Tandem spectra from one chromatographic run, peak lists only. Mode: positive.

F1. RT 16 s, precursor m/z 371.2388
277.107: 0.03
257.100: 0.07
256.979: 0.03
256.164: 0.04
255.162: 0.14
254.199: 0.08
254.160: 0.89
253.780: 0.03
240.078: 0.03
238.133: 0.06
237.135: 0.13
220.099: 0.03
212.139: 0.04
204.098: 0.03
200.039: 0.04
196.118: 0.14
195.113: 1.00
195.080: 0.03
194.127: 0.21
191.076: 0.11
188.127: 0.03
174.012: 0.03
167.118: 0.10
166.162: 0.03
162.049: 0.04
140.069: 0.32
134.031: 0.03
130.113: 0.04
125.069: 0.08
120.000: 0.03
119.089: 0.08
118.086: 0.72
98.058: 0.04
91.119: 0.03
84.080: 0.04
84.056: 0.03

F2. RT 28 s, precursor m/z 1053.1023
924.223: 0.02
924.015: 0.08
923.651: 0.02
923.187: 0.03
923.013: 0.24
922.442: 0.03
922.124: 0.06
922.009: 1.00
921.909: 0.04
921.828: 0.04
527.159: 0.04
473.179: 0.03
463.307: 0.04
234.082: 0.03
133.121: 0.04
132.101: 0.10

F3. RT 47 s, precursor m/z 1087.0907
924.025: 0.07
923.012: 0.24
922.008: 1.00
673.302: 0.08
255.160: 0.04
231.075: 0.08
203.060: 0.06
188.076: 0.07
167.086: 0.06
166.085: 0.24
149.056: 0.06
120.080: 0.12

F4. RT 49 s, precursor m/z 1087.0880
944.011: 0.05
924.001: 0.13
923.014: 0.36
922.007: 1.00
921.666: 0.05
236.100: 0.07
166.087: 0.15
120.081: 0.07

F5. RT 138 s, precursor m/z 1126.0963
1113.262: 0.07
1093.689: 0.06
1093.032: 0.07
943.989: 0.17
924.010: 0.08
923.091: 0.10
923.044: 0.10
922.143: 0.11
922.013: 0.22
906.886: 0.10
882.130: 0.06
821.202: 0.10
763.678: 0.10
754.341: 0.10
744.388: 0.08
699.136: 0.10
641.012: 0.14
624.292: 0.09
561.278: 0.08
559.123: 0.09
558.545: 0.07
550.237: 0.09
534.966: 0.07
531.225: 0.09
513.367: 0.08
227.073: 0.10
206.099: 0.20
205.097: 1.00
204.055: 0.10
203.052: 0.36
190.088: 0.10
189.070: 0.08
188.068: 0.44
175.028: 0.08
146.057: 0.09
142.067: 0.10

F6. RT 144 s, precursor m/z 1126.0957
1083.863: 0.06
944.982: 0.10
944.094: 0.07
944.006: 0.20
943.995: 0.08
923.910: 0.07
923.139: 0.07
923.006: 0.08
922.167: 0.10
922.010: 0.35
738.260: 0.06
672.241: 0.08
615.290: 0.06
613.678: 0.07
609.297: 0.07
549.286: 0.08
539.195: 0.07
432.127: 0.07
406.156: 0.06
367.154: 0.06
366.853: 0.08
365.187: 0.07
227.078: 0.09
226.101: 0.06
206.101: 0.39
205.097: 0.91
203.052: 0.15
196.218: 0.09
189.072: 0.17
188.101: 0.07
188.070: 1.00
147.066: 0.10
146.059: 0.10
144.077: 0.09
129.169: 0.12
121.946: 0.10

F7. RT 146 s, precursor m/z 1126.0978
971.812: 0.04
924.005: 0.04
922.008: 0.15
904.774: 0.06
888.654: 0.05
862.397: 0.06
843.176: 0.05
768.911: 0.05
762.311: 0.04
712.248: 0.04
706.139: 0.05
610.280: 0.05
605.218: 0.04
588.304: 0.04
540.923: 0.04
539.029: 0.05
475.097: 0.05
409.191: 0.04
401.104: 0.04
359.274: 0.05
339.171: 0.06
280.154: 0.04
268.124: 0.06
206.101: 0.05
205.097: 1.00
203.053: 0.14
189.075: 0.10
188.112: 0.06
188.070: 0.61
187.896: 0.06
160.079: 0.06
159.102: 0.04
157.958: 0.07
150.155: 0.05
146.062: 0.04
116.078: 0.06

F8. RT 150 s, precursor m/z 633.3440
633.347: 0.13
615.321: 0.16
600.259: 0.12
557.193: 0.13
537.306: 0.17
513.301: 0.22
493.810: 0.13
476.693: 0.12
472.156: 0.14
462.196: 0.15
453.268: 0.22
452.260: 0.13
384.128: 0.14
359.167: 0.16
353.158: 0.14
317.096: 0.13
287.084: 0.13
246.137: 0.16
245.131: 0.43
244.129: 1.00
239.149: 0.13
229.112: 0.12
227.106: 0.22
217.092: 0.13
206.097: 0.24
205.108: 0.14
195.115: 0.12
189.083: 0.12
181.136: 0.21
159.090: 0.14
155.081: 0.14
152.056: 0.15
148.070: 0.13
147.075: 0.13
140.065: 0.13
119.861: 0.12

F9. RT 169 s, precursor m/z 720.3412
685.310: 0.03
684.322: 0.04
636.295: 0.03
614.322: 0.03
605.306: 0.04
591.295: 0.03
578.301: 0.03
577.309: 0.05
558.289: 0.07
552.276: 0.03
541.259: 0.03
520.225: 0.03
450.222: 0.03
429.224: 0.03
428.215: 0.03
426.227: 0.05
424.713: 0.03
399.262: 0.03
359.173: 0.15
358.171: 1.00
341.144: 0.09
340.153: 0.03
337.685: 0.03
335.198: 0.04
317.164: 0.03
302.202: 0.03
261.121: 0.06
244.134: 0.04
227.117: 0.06
226.118: 0.25
222.098: 0.03
215.138: 0.05
198.164: 0.03
198.126: 0.05
189.087: 0.06
115.086: 0.05

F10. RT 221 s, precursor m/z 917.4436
917.434: 0.06
882.426: 0.04
881.417: 0.07
863.411: 0.05
755.394: 0.15
738.375: 0.04
674.312: 0.04
653.324: 0.05
653.266: 0.04
643.133: 0.04
636.300: 0.04
623.532: 0.04
618.262: 0.04
602.299: 0.05
568.782: 0.04
557.256: 0.06
553.331: 0.05
528.242: 0.06
499.250: 0.05
443.244: 0.04
441.251: 0.26
440.250: 1.00
436.697: 0.04
424.166: 0.04
422.246: 0.06
413.214: 0.05
410.169: 0.04
365.126: 0.05
354.162: 0.05
327.168: 0.04
230.161: 0.08
229.155: 0.37
213.103: 0.07
212.132: 0.04
212.103: 0.37
120.074: 0.04

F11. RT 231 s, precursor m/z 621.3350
619.362: 0.27
618.348: 0.16
618.124: 0.16
506.265: 0.15
505.208: 0.15
503.292: 0.15
501.272: 0.15
479.219: 0.16
477.217: 0.21
461.683: 0.16
425.262: 0.14
423.149: 0.15
418.236: 0.14
382.739: 0.15
382.218: 0.16
378.160: 0.21
377.221: 0.15
360.190: 0.48
360.126: 0.20
341.177: 0.38
326.205: 0.27
316.185: 0.19
308.200: 0.14
287.138: 0.14
263.135: 0.20
246.175: 0.15
246.128: 0.21
245.128: 0.54
244.131: 0.28
243.081: 0.15
242.150: 0.18
229.155: 0.50
217.130: 0.23
216.144: 0.23
215.139: 1.00
213.126: 0.14

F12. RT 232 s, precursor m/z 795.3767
782.036: 0.16
551.275: 0.25
515.248: 0.32
497.247: 0.16
470.238: 0.14
440.254: 0.12
432.241: 0.20
431.229: 0.32
428.217: 0.23
405.299: 0.13
405.203: 0.13
404.217: 0.21
389.214: 0.32
373.172: 0.16
369.189: 0.13
359.196: 0.31
356.147: 0.21
341.182: 0.18
335.108: 0.12
331.163: 0.16
328.171: 0.16
311.171: 0.12
285.155: 0.20
266.131: 0.19
249.103: 0.12
246.115: 0.17
245.113: 1.00
242.152: 0.13
213.096: 0.13
212.126: 0.13
162.089: 0.13
155.088: 0.12
149.073: 0.12
148.059: 0.16
111.079: 0.13
101.070: 0.16

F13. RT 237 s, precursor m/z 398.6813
398.685: 0.09
384.694: 0.09
371.689: 0.09
350.144: 0.16
349.147: 0.24
341.206: 0.09
340.136: 0.09
335.658: 0.09
326.144: 1.00
319.147: 0.10
317.178: 0.09
317.130: 0.09
301.160: 0.09
285.125: 0.15
275.122: 0.10
263.122: 0.09
256.120: 0.09
247.093: 0.10
245.130: 0.12
243.156: 0.11
238.120: 0.14
230.115: 0.19
211.214: 0.10
209.128: 0.09
201.094: 0.10
198.146: 0.12
169.153: 0.09
152.139: 0.10
146.155: 0.10
136.071: 0.09
117.074: 0.11
104.057: 0.10
86.099: 0.10

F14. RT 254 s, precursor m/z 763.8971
762.367: 0.19
761.379: 0.12
664.353: 0.12
656.320: 0.21
635.342: 0.12
627.226: 0.11
626.728: 0.12
620.592: 0.12
615.112: 0.11
609.333: 0.17
590.258: 0.11
588.757: 0.12
581.439: 0.11
576.302: 0.15
569.290: 0.12
521.497: 0.13
508.254: 0.11
507.256: 0.16
491.745: 0.15
454.217: 0.11
365.179: 0.11
360.239: 0.11
360.199: 0.24
357.211: 0.11
344.194: 0.12
340.185: 0.12
314.080: 0.12
295.313: 0.13
281.033: 0.12
245.127: 0.11
244.128: 1.00
230.112: 0.18
213.127: 0.18
205.114: 0.11
170.135: 0.11
116.073: 0.13

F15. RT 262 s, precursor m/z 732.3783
708.428: 0.12
696.227: 0.14
682.323: 0.14
644.661: 0.12
615.363: 0.12
609.343: 0.15
607.993: 0.13
595.321: 0.17
594.320: 0.16
581.352: 0.18
537.331: 0.11
531.720: 0.13
512.758: 0.13
508.827: 0.17
504.290: 0.12
485.238: 0.11
472.229: 0.12
426.221: 0.21
408.194: 0.13
366.219: 0.23
365.221: 0.16
343.207: 0.12
317.148: 0.17
307.122: 0.13
300.205: 0.13
255.173: 0.12
244.139: 0.12
232.125: 0.12
231.118: 0.14
230.113: 1.00
229.152: 0.13
212.102: 0.13
211.141: 0.15
173.962: 0.12
136.076: 0.12
70.066: 0.16

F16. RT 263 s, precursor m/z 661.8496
621.350: 0.07
584.330: 0.11
583.327: 0.22
551.147: 0.07
544.540: 0.07
525.746: 0.08
497.321: 0.11
496.312: 0.20
475.162: 0.07
472.270: 0.08
463.252: 0.09
453.425: 0.08
435.262: 0.12
433.177: 0.07
431.227: 0.08
425.234: 0.07
404.484: 0.07
400.145: 0.07
369.244: 0.09
342.185: 0.08
341.214: 0.07
338.252: 0.07
300.192: 0.14
246.114: 0.19
245.111: 1.00
244.144: 0.08
243.148: 0.07
242.091: 0.07
231.113: 0.08
230.114: 0.13
229.199: 0.09
213.121: 0.09
201.123: 0.14
186.061: 0.08
158.834: 0.07
148.060: 0.10

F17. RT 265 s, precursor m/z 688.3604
663.354: 0.06
662.362: 0.09
620.363: 0.06
616.207: 0.06
610.350: 0.06
609.458: 0.06
609.336: 0.15
600.313: 0.06
594.316: 0.09
582.343: 0.08
581.339: 0.06
553.244: 0.06
525.140: 0.06
499.782: 0.06
469.163: 0.06
457.277: 0.06
457.235: 0.07
400.204: 0.08
365.746: 0.06
365.219: 0.19
362.200: 0.06
337.222: 0.18
311.199: 0.07
261.053: 0.06
256.101: 0.06
252.137: 0.07
238.829: 0.06
232.116: 0.08
231.118: 0.15
230.113: 1.00
217.129: 0.11
213.128: 0.07
183.149: 0.10
175.028: 0.06
113.103: 0.06
46.958: 0.06

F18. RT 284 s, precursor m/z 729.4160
709.819: 0.20
595.092: 0.20
585.332: 0.16
584.324: 0.17
583.319: 0.66
564.149: 0.20
547.042: 0.17
527.866: 0.17
523.327: 0.17
521.678: 0.16
472.254: 0.16
467.269: 0.17
463.735: 0.16
456.325: 0.16
454.759: 0.17
444.072: 0.16
433.744: 0.20
417.743: 0.18
412.228: 0.21
403.732: 0.17
389.237: 0.17
367.184: 0.21
359.266: 0.16
345.186: 0.18
344.181: 1.00
325.181: 0.31
287.146: 0.21
271.959: 0.20
229.120: 0.16
228.130: 0.44
227.104: 0.16
212.041: 0.16
201.143: 0.21
200.140: 0.43
199.948: 0.22
156.980: 0.19

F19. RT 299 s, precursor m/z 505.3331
505.336: 1.00
503.331: 0.12
503.202: 0.11
463.979: 0.13
445.292: 0.13
433.053: 0.14
419.965: 0.12
415.010: 0.11
413.260: 0.11
397.212: 0.11
396.182: 0.11
392.208: 0.11
379.990: 0.15
360.322: 0.16
356.164: 0.14
341.022: 0.14
340.915: 0.14
338.947: 0.11
337.211: 0.11
319.092: 0.12
305.675: 0.11
298.990: 0.11
280.976: 0.13
274.108: 0.12
248.078: 0.14
238.108: 0.12
226.115: 0.11
225.047: 0.15
188.958: 0.10
181.127: 0.15
172.108: 0.14
149.124: 0.11
131.003: 0.14
112.989: 0.13
98.992: 0.22
92.036: 0.11

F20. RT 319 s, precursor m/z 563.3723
563.373: 1.00
544.219: 0.10
525.203: 0.13
501.041: 0.15
497.088: 0.09
490.242: 0.10
451.116: 0.09
450.842: 0.08
422.870: 0.09
405.932: 0.11
401.446: 0.09
394.921: 0.08
382.089: 0.14
375.939: 0.09
365.392: 0.11
365.278: 0.08
364.944: 0.08
358.927: 0.10
353.124: 0.09
351.110: 0.09
350.975: 0.09
340.306: 0.12
339.870: 0.11
336.897: 0.09
333.933: 0.10
301.128: 0.13
277.130: 0.09
235.980: 0.11
216.958: 0.08
207.071: 0.14
200.865: 0.10
171.147: 0.12
170.111: 0.12
167.022: 0.11
149.015: 0.13
122.062: 0.08

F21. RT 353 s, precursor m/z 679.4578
679.457: 1.00
621.022: 0.14
604.239: 0.12
600.093: 0.09
598.059: 0.11
596.029: 0.12
594.918: 0.11
594.884: 0.10
591.123: 0.10
587.036: 0.10
584.875: 0.09
533.931: 0.11
532.884: 0.09
500.970: 0.09
499.489: 0.10
496.920: 0.13
495.853: 0.12
487.583: 0.11
485.032: 0.10
481.069: 0.13
472.121: 0.14
469.925: 0.08
411.159: 0.09
404.103: 0.11
399.096: 0.08
389.088: 0.12
364.982: 0.13
353.191: 0.12
287.137: 0.10
280.899: 0.09
251.058: 0.11
175.128: 0.11
170.023: 0.14
169.016: 0.13
152.012: 0.13
149.014: 0.14

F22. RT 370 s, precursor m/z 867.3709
814.913: 0.07
796.888: 0.04
789.029: 0.04
774.859: 0.04
772.962: 0.04
745.445: 0.04
730.169: 0.05
693.795: 0.05
632.969: 0.06
619.785: 0.05
607.797: 0.05
581.089: 0.06
491.137: 0.05
457.166: 0.05
456.172: 0.04
455.260: 0.04
455.164: 0.11
454.168: 0.32
454.118: 0.05
453.251: 0.12
453.166: 1.00
438.198: 0.05
437.190: 0.19
398.723: 0.06
391.240: 0.04
390.698: 0.07
349.737: 0.05
347.173: 0.04
245.913: 0.05
242.196: 0.06
191.013: 0.04
172.009: 0.06
161.145: 0.04
151.008: 0.04
140.067: 0.05
131.004: 0.07

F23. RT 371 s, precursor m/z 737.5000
737.503: 1.00
692.131: 0.10
676.473: 0.10
632.909: 0.11
621.201: 0.09
606.250: 0.11
602.013: 0.11
589.166: 0.10
541.149: 0.09
459.008: 0.08
452.828: 0.09
445.208: 0.10
437.196: 0.16
436.227: 0.09
432.912: 0.10
420.283: 0.08
398.040: 0.09
353.124: 0.13
348.971: 0.10
332.834: 0.12
332.166: 0.11
317.181: 0.08
315.357: 0.09
309.003: 0.09
293.928: 0.09
273.170: 0.10
264.963: 0.13
229.066: 0.09
199.184: 0.11
198.965: 0.09
185.124: 0.08
168.931: 0.11
151.004: 0.09
148.883: 0.10
148.036: 0.09
133.062: 0.08

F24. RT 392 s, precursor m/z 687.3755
685.444: 0.03
595.331: 0.07
589.529: 0.03
550.474: 0.03
540.260: 0.03
523.041: 0.04
493.691: 0.04
455.094: 0.03
442.348: 0.03
437.166: 0.04
425.241: 0.03
418.122: 0.05
411.196: 0.04
410.261: 0.03
410.191: 0.33
409.190: 1.00
409.077: 0.04
403.173: 0.06
359.100: 0.04
355.152: 0.03
354.166: 0.03
353.163: 0.24
335.406: 0.03
335.154: 0.23
329.235: 0.04
323.171: 0.04
317.146: 0.04
317.014: 0.03
312.954: 0.03
308.168: 0.04
303.368: 0.04
278.061: 0.05
260.077: 0.03
234.986: 0.04
226.166: 0.03
115.952: 0.03

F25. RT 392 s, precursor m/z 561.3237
561.323: 1.00
559.381: 0.09
516.335: 0.11
515.318: 0.17
486.180: 0.13
484.113: 0.13
473.264: 0.11
470.304: 0.10
469.188: 0.12
469.136: 0.10
467.158: 0.09
457.800: 0.10
434.200: 0.08
424.245: 0.10
409.189: 0.10
393.098: 0.13
391.091: 0.10
389.159: 0.08
346.210: 0.15
339.844: 0.11
336.157: 0.09
326.151: 0.10
325.186: 0.10
311.264: 0.08
288.118: 0.14
276.925: 0.08
258.112: 0.11
244.948: 0.08
241.049: 0.11
183.064: 0.11
181.009: 0.09
138.966: 0.13
131.006: 0.16
129.016: 0.11
99.987: 0.10
82.074: 0.17

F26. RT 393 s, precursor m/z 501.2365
485.225: 0.09
475.205: 0.09
418.166: 0.10
410.249: 0.09
410.192: 0.16
409.188: 0.68
403.660: 0.10
396.008: 0.14
392.145: 0.16
387.009: 0.10
376.187: 0.09
369.194: 0.13
355.246: 0.12
354.165: 0.30
353.266: 0.08
353.164: 0.61
352.336: 0.09
336.162: 0.21
335.152: 1.00
326.147: 0.13
323.170: 0.10
320.372: 0.10
319.184: 0.10
318.148: 0.21
317.141: 0.37
311.770: 0.09
301.173: 0.10
290.262: 0.10
282.063: 0.11
262.123: 0.10
224.930: 0.13
223.044: 0.12
198.108: 0.12
164.928: 0.09
159.100: 0.14
123.841: 0.09

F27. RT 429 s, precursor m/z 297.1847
256.171: 0.09
250.746: 0.09
242.945: 0.07
217.785: 0.10
199.097: 0.15
198.153: 0.10
198.095: 0.09
186.146: 0.09
186.091: 0.13
185.972: 0.08
185.079: 0.24
184.075: 0.84
178.047: 0.10
173.074: 0.18
172.076: 0.43
168.085: 0.17
167.076: 0.11
159.067: 1.00
158.061: 0.11
157.090: 0.10
154.873: 0.08
154.060: 0.06
151.008: 0.09
147.876: 0.08
146.052: 0.10
143.093: 0.11
130.999: 0.05
130.172: 0.10
130.036: 0.12
121.072: 0.12
116.061: 0.09

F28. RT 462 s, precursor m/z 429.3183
429.316: 1.00
427.289: 0.05
395.075: 0.09
385.227: 0.09
373.219: 0.07
372.333: 0.11
337.974: 0.08
335.162: 0.07
325.333: 0.09
325.085: 0.08
319.156: 0.09
315.102: 0.09
309.744: 0.09
309.276: 0.09
308.828: 0.07
303.222: 0.07
288.189: 0.07
284.093: 0.07
275.056: 0.10
235.825: 0.11
233.228: 0.08
231.093: 0.06
217.899: 0.07
176.069: 0.08
173.129: 0.09
167.016: 0.09
162.049: 0.07
153.030: 0.09
148.037: 0.10
132.107: 0.08
126.052: 0.06
93.069: 0.11

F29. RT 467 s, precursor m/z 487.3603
487.359: 1.00
485.312: 0.08
467.975: 0.06
433.413: 0.06
404.371: 0.08
396.824: 0.12
386.356: 0.06
341.022: 0.11
316.933: 0.07
315.205: 0.07
313.098: 0.12
308.881: 0.10
297.956: 0.09
283.253: 0.12
271.953: 0.10
260.160: 0.08
212.954: 0.17
209.795: 0.16
205.125: 0.09
183.018: 0.06
177.086: 0.11
176.005: 0.12
175.110: 0.08
132.981: 0.14
131.008: 0.15

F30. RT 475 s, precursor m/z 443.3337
443.330: 1.00
441.414: 0.09
441.378: 0.06
399.235: 0.06
375.238: 0.09
353.756: 0.07
340.343: 0.08
326.172: 0.06
320.656: 0.04
295.005: 0.08
284.264: 0.09
283.256: 0.07
254.136: 0.06
239.044: 0.08
233.140: 0.06
228.129: 0.12
228.020: 0.10
222.113: 0.09
215.255: 0.08
213.781: 0.07
207.028: 0.11
202.109: 0.10
181.121: 0.08
162.075: 0.11
113.002: 0.10
107.080: 0.10
104.043: 0.09
102.091: 0.11

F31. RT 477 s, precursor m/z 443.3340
443.332: 1.00
441.408: 0.07
440.339: 0.10
410.188: 0.10
395.198: 0.08
383.213: 0.11
376.243: 0.10
344.917: 0.07
342.194: 0.06
340.321: 0.13
335.912: 0.05
273.160: 0.11
267.168: 0.08
258.112: 0.08
254.180: 0.07
253.188: 0.14
239.161: 0.16
236.968: 0.12
233.111: 0.11
228.979: 0.08
227.148: 0.13
226.139: 0.12
207.871: 0.04
190.118: 0.08
177.070: 0.13
147.113: 0.10
133.103: 0.12

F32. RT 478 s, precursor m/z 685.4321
685.428: 1.00
683.471: 0.08
603.780: 0.06
592.307: 0.07
570.266: 0.07
559.024: 0.08
552.334: 0.08
548.475: 0.07
538.244: 0.09
531.000: 0.09
524.492: 0.07
519.818: 0.10
514.871: 0.07
450.184: 0.09
448.945: 0.08
434.767: 0.07
416.866: 0.07
405.199: 0.09
403.061: 0.09
397.901: 0.08
390.269: 0.11
381.258: 0.09
375.839: 0.07
371.164: 0.06
335.224: 0.08
321.222: 0.07
320.945: 0.09
309.216: 0.08
308.996: 0.09
292.930: 0.07
242.849: 0.07
231.087: 0.07
219.180: 0.08
184.076: 0.09
181.012: 0.08
146.044: 0.09

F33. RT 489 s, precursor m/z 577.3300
577.332: 0.10
575.421: 0.06
574.346: 0.07
536.773: 0.06
517.220: 0.05
506.342: 0.05
480.738: 0.08
447.289: 0.07
430.252: 0.07
412.256: 0.05
408.198: 0.07
407.200: 0.19
389.243: 0.09
381.176: 0.05
380.168: 0.35
380.005: 0.06
379.220: 0.10
379.171: 1.00
376.657: 0.10
347.198: 0.06
325.318: 0.06
318.148: 0.07
317.213: 0.06
315.106: 0.06
307.872: 0.09
304.161: 0.06
284.016: 0.06
261.147: 0.06
243.131: 0.06
234.121: 0.08
233.113: 0.10
193.991: 0.07
181.161: 0.05
148.971: 0.05
107.968: 0.07
104.991: 0.06

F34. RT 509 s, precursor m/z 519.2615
519.257: 1.00
517.356: 0.13
517.300: 0.08
516.355: 0.10
476.298: 0.10
471.292: 0.08
470.335: 0.08
465.351: 0.15
461.252: 0.08
454.713: 0.08
441.308: 0.14
437.337: 0.15
433.831: 0.13
411.059: 0.08
389.285: 0.08
388.179: 0.12
365.176: 0.12
364.064: 0.10
346.225: 0.08
345.215: 0.21
325.122: 0.11
318.996: 0.12
309.335: 0.13
307.111: 0.12
299.212: 0.13
290.025: 0.09
233.095: 0.13
231.196: 0.10
223.213: 0.11
204.858: 0.17
181.100: 0.13
179.107: 0.10
176.164: 0.11
175.028: 0.11
161.130: 0.15
146.107: 0.13

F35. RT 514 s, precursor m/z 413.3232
413.325: 1.00
411.309: 0.05
409.110: 0.08
408.668: 0.08
374.165: 0.10
369.290: 0.09
369.103: 0.05
327.070: 0.12
324.208: 0.10
312.297: 0.11
283.265: 0.10
265.125: 0.06
233.034: 0.11
230.193: 0.09
215.024: 0.07
207.071: 0.06
177.165: 0.13
165.055: 0.09
162.052: 0.12
135.106: 0.10
135.078: 0.10
109.068: 0.11
95.049: 0.07

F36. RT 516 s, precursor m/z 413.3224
413.322: 1.00
411.321: 0.05
405.291: 0.06
383.279: 0.04
379.084: 0.05
366.419: 0.06
359.846: 0.04
358.148: 0.03
354.160: 0.08
341.327: 0.04
327.074: 0.04
301.146: 0.06
294.896: 0.06
291.296: 0.03
272.146: 0.05
252.775: 0.05
244.077: 0.03
243.038: 0.06
217.078: 0.06
212.035: 0.05
202.107: 0.08
153.062: 0.05
81.069: 0.06

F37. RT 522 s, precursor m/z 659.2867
659.283: 1.00
616.898: 0.13
607.391: 0.27
598.395: 0.12
551.422: 0.12
551.331: 0.67
527.294: 0.11
497.838: 0.10
495.264: 0.40
485.553: 0.16
483.379: 0.13
472.242: 0.10
439.222: 0.18
439.196: 0.21
433.309: 0.14
415.175: 0.11
394.084: 0.11
383.138: 0.11
343.099: 0.12
323.178: 0.12
318.822: 0.11
299.244: 0.11
295.108: 0.10
289.923: 0.13
282.287: 0.11
267.122: 0.12
260.943: 0.13
257.209: 0.13
256.821: 0.15
252.952: 0.13
221.136: 0.11
175.136: 0.15
173.918: 0.11
163.000: 0.14
149.155: 0.13
115.080: 0.13

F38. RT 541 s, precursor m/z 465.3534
465.354: 1.00
463.371: 0.06
463.311: 0.06
389.119: 0.09
385.301: 0.04
377.958: 0.05
368.346: 0.10
354.231: 0.08
353.237: 0.08
353.146: 0.05
352.213: 0.04
323.217: 0.06
306.203: 0.07
306.085: 0.08
296.147: 0.05
295.197: 0.09
293.171: 0.06
285.009: 0.10
281.049: 0.06
277.137: 0.07
265.892: 0.07
250.144: 0.07
250.067: 0.07
232.140: 0.09
225.067: 0.05
217.201: 0.07
196.837: 0.08
191.106: 0.07
190.122: 0.09
186.889: 0.07
183.069: 0.11
181.046: 0.06
159.054: 0.09
158.999: 0.06
147.113: 0.10
123.943: 0.08

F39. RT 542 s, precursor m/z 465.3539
465.353: 1.00
463.306: 0.04
411.212: 0.05
396.744: 0.05
385.282: 0.04
374.723: 0.05
353.232: 0.21
351.218: 0.04
307.195: 0.05
282.190: 0.04
279.236: 0.06
273.976: 0.04
265.199: 0.06
258.106: 0.06
254.291: 0.05
250.146: 0.06
238.043: 0.05
233.186: 0.04
233.140: 0.05
232.133: 0.12
231.211: 0.04
231.138: 0.05
225.151: 0.04
215.771: 0.04
209.117: 0.06
204.141: 0.06
191.108: 0.09
190.123: 0.06
175.031: 0.05
151.074: 0.06
149.909: 0.04
149.096: 0.11
93.069: 0.05
90.981: 0.06
89.060: 0.05
80.949: 0.07

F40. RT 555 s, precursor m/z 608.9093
607.382: 0.58
607.348: 0.86
606.936: 0.61
606.395: 0.67
605.380: 0.65
527.311: 0.87
491.415: 0.69
488.133: 0.60
481.262: 0.55
473.431: 0.64
473.271: 0.65
446.708: 0.65
405.961: 0.59
405.909: 0.62
395.942: 0.60
381.312: 0.95
341.195: 0.62
312.877: 0.58
309.136: 0.54
308.147: 0.67
263.135: 0.67
261.173: 1.00
251.157: 0.64
240.205: 0.66
239.155: 0.62
233.171: 0.58
229.146: 0.86
203.126: 0.71
200.127: 0.58
178.903: 0.61
176.135: 0.64
175.044: 0.60
145.083: 0.71
133.087: 0.65
119.088: 0.66
87.048: 0.73

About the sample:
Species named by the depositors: Homo sapiens
Acquired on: maXis
Preparation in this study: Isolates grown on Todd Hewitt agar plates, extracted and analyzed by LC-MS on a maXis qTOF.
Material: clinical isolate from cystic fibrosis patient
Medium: Todd Hewitt agar
Dataset: CF Strains Todd Hewitt Agar
